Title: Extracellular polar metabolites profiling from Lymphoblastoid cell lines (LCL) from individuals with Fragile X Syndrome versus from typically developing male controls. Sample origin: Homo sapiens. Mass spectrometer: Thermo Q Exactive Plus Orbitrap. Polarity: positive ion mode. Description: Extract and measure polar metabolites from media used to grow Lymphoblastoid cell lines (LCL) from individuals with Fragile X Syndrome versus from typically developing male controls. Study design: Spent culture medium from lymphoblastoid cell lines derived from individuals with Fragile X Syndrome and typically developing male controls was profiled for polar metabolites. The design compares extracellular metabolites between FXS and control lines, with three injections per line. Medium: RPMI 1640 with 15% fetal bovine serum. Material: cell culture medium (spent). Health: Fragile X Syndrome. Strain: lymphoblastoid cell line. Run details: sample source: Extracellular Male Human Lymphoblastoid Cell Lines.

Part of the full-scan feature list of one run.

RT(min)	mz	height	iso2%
4.58	91.054	1.5e5	-
4.58	308.114	1.4e5	-
4.58	229.133	1.4e5	-
4.58	198.076	1.1e5	-
4.58	329.093	1.0e5	-
4.58	356.124	7.7e4	-
4.58	168.077	7.0e4	-
4.58	267.077	6.9e4	-
4.58	320.096	6.8e4	-
4.58	211.082	5.8e4	-
4.58	205.108	4.4e4	-
4.60	162.038	1.3e5	-
4.60	217.064	1.2e5	-
4.60	189.069	8.7e4	-
4.60	136.112	7.2e4	-
4.60	140.107	6.9e4	-
4.60	156.042	6.5e4	-
4.60	233.164	6.2e4	-
4.63	261.105	2.7e5	-
4.63	203.111	2.0e5	-
4.63	193.108	1.2e5	-
4.63	177.102	1.1e5	-
4.63	309.145	7.3e4	-
4.63	185.165	6.3e4	-
4.63	212.212	5.9e4	-
4.63	240.142	5.8e4	-
4.63	170.117	5.4e4	-
4.63	165.138	5.0e4	-
4.63	76.357	4.7e4	-
4.65	96.056	3.3e5	-
4.65	220.113	2.3e5	-
4.65	152.082	2.1e5	-
4.65	146.117	2.0e5	-
4.65	247.144	1.3e5	-
4.65	275.138	8.8e4	-
4.65	245.128	5.9e4	-
4.68	309.108	1.1e5	-
4.68	749.187	9.2e4	-
4.68	164.082	8.5e4	-
4.68	323.105	8.4e4	-
